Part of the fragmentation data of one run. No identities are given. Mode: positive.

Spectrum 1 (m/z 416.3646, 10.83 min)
mass_to_charge = [107.0490, 122.0710, 123.0803, 135.0807, 149.0968, 150.0672, 151.0750, 152.0804, 163.0743, 164.0809, 177.0914, 191.1062, 192.1088, 416.3656]
rel_int = [3, 7, 4, 3, 4, 44, 100, 12, 4, 3, 11, 27, 4, 30]

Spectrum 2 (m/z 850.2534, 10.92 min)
mass_to_charge = [223.0634, 285.0086, 297.0839, 299.0612, 355.0697, 356.0695, 357.0688, 359.0284, 360.0293, 371.1007, 372.1015, 429.0890, 430.0916, 445.1204]
rel_int = [17, 17, 13, 39, 100, 32, 17, 32, 11, 42, 18, 23, 13, 13]

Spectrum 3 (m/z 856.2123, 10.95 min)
mass_to_charge = [190.8994, 223.0573, 285.0077, 299.0651, 300.0605, 355.0677, 356.0746, 357.0678, 358.0622, 359.0297, 361.0265, 371.0979, 373.1056, 856.2042]
rel_int = [8, 9, 8, 17, 8, 22, 15, 21, 13, 8, 10, 9, 8, 100]

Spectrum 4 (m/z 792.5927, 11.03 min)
mass_to_charge = [790.5423, 792.5943]
rel_int = [5, 100]

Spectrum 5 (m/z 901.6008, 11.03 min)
mass_to_charge = [533.3289, 591.3788, 649.4107, 765.4977, 899.0858, 899.6119, 901.5958]
rel_int = [2, 3, 3, 3, 2, 3, 100]

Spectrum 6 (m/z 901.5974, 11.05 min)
mass_to_charge = [200.1197, 533.3321, 649.4095, 707.4432, 823.5358, 879.6010, 899.6205, 901.5973]
rel_int = [3, 3, 3, 4, 3, 3, 2, 100]

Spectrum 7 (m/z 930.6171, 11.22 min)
mass_to_charge = [87.0441, 533.3272, 649.4040, 707.4598, 928.1470, 928.6520, 930.6183]
rel_int = [4, 4, 3, 5, 3, 3, 100]

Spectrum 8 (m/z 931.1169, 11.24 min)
mass_to_charge = [417.2414, 649.4075, 707.4549, 823.5519, 931.1204]
rel_int = [3, 3, 4, 3, 100]

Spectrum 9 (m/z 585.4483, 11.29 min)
mass_to_charge = [282.2729, 585.4464]
rel_int = [4, 100]

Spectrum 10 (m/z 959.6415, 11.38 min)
mass_to_charge = [475.3031, 591.3766, 765.4970, 905.7285, 905.7748, 957.1721, 957.6748, 959.6420]
rel_int = [2, 3, 3, 3, 2, 3, 3, 100]

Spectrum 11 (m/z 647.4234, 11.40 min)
mass_to_charge = [475.2764, 632.0783, 632.4277, 647.4224]
rel_int = [7, 18, 8, 100]

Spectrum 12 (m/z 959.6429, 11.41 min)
mass_to_charge = [87.0443, 200.1204, 533.3246, 591.3695, 707.4469, 765.4980, 957.6629, 959.6379]
rel_int = [2, 2, 3, 4, 2, 3, 4, 100]

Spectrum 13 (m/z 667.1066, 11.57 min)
mass_to_charge = [394.2488, 417.2518, 423.2549, 475.2834, 510.8217, 651.7746, 652.1095, 667.1055]
rel_int = [6, 4, 5, 4, 4, 6, 5, 100]

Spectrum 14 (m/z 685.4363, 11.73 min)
mass_to_charge = [685.2879, 685.4362]
rel_int = [1, 100]

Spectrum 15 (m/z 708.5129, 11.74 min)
mass_to_charge = [439.2024, 495.2654, 496.2697, 551.3290, 552.2791, 552.3315, 553.3374, 607.3914, 608.3939, 609.3926, 663.4552, 664.4588, 665.4610, 705.4650]
rel_int = [9, 61, 22, 90, 4, 33, 6, 100, 40, 10, 94, 43, 11, 3]

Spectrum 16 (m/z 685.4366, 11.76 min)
mass_to_charge = [685.2758, 685.4366]
rel_int = [1, 100]

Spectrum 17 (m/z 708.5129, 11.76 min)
mass_to_charge = [439.2037, 440.2095, 495.2653, 496.2705, 497.2705, 551.3283, 552.3336, 553.3369, 607.3924, 608.3947, 609.3943, 663.4553, 664.4586, 665.4641]
rel_int = [11, 5, 77, 24, 4, 100, 42, 5, 98, 51, 9, 85, 51, 9]

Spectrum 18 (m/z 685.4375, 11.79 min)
mass_to_charge = [685.4373]
rel_int = [100]

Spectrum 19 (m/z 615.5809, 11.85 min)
mass_to_charge = [615.5031, 615.5831]
rel_int = [11, 100]

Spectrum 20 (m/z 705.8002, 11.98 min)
mass_to_charge = [423.2700, 439.2066, 495.2679, 496.2645, 533.3337, 551.3290, 607.3918, 608.3922, 641.5143, 663.4525, 690.1435, 690.4691, 690.8037, 705.8007]
rel_int = [6, 6, 17, 7, 5, 17, 27, 9, 18, 13, 6, 6, 8, 100]

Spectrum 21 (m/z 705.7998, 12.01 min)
mass_to_charge = [481.2996, 495.2650, 551.3284, 607.3909, 608.4012, 641.5157, 642.5157, 663.4551, 664.4607, 690.1291, 690.4744, 690.7900, 691.1217, 705.8012]
rel_int = [3, 9, 8, 13, 5, 8, 5, 10, 5, 8, 3, 6, 3, 100]

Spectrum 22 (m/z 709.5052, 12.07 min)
mass_to_charge = [90.9772, 551.3323, 607.3795, 608.3953, 641.5147, 642.5162, 643.5157, 663.4601, 664.4596, 705.8064, 706.1319, 706.4701, 706.8054, 707.5012]
rel_int = [5, 11, 8, 8, 100, 42, 10, 7, 6, 33, 48, 35, 17, 5]

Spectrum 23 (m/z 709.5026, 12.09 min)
mass_to_charge = [90.9761, 495.2699, 551.3299, 607.3904, 641.5120, 642.5165, 643.5221, 663.4554, 664.4610, 705.7993, 706.1352, 706.4693, 706.8109, 707.1458]
rel_int = [5, 6, 6, 9, 100, 50, 12, 9, 5, 26, 34, 20, 13, 6]

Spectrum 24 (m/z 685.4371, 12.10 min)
mass_to_charge = [615.4968, 616.5054, 617.4984, 685.4346]
rel_int = [55, 24, 5, 100]

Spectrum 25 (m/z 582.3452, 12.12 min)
mass_to_charge = [135.0783, 149.0952, 151.0754, 152.0770, 163.0752, 177.0926, 187.1147, 191.1066, 275.1998, 282.2804, 397.3494, 415.3575, 416.3620, 582.3499]
rel_int = [6, 10, 100, 10, 7, 14, 8, 20, 5, 4, 4, 54, 18, 6]

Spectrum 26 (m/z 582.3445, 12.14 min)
mass_to_charge = [149.0957, 151.0751, 152.0788, 161.0980, 163.0741, 177.0905, 191.1061, 205.1224, 219.1407, 233.1537, 275.2013, 415.3580, 416.3611, 582.3447]
rel_int = [10, 100, 10, 3, 7, 14, 16, 11, 4, 3, 2, 41, 14, 7]

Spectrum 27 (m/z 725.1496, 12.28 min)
mass_to_charge = [148.9978, 417.2459, 685.4336, 686.4417, 687.4487, 707.4643, 709.4732, 722.5037, 723.4736, 725.1487]
rel_int = [7, 5, 57, 22, 6, 4, 6, 4, 4, 100]

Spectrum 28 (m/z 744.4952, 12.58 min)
mass_to_charge = [475.2852, 617.5033, 618.5123, 728.8322, 729.1510, 744.4946]
rel_int = [7, 12, 5, 5, 7, 100]

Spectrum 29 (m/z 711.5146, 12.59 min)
mass_to_charge = [90.9749, 495.2677, 551.3212, 607.3907, 643.5280, 644.5308, 645.5375, 663.4525]
rel_int = [5, 4, 5, 4, 100, 43, 11, 4]

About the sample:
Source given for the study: food metagenome
Mass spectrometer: maXis
Preparation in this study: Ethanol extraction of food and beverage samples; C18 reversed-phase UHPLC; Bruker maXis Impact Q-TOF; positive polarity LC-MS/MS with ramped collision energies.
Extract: ethanol
Method: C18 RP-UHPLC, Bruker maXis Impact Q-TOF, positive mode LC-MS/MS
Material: food and beverage
Project: Global Foodomics dataset 3500
Keywords: food
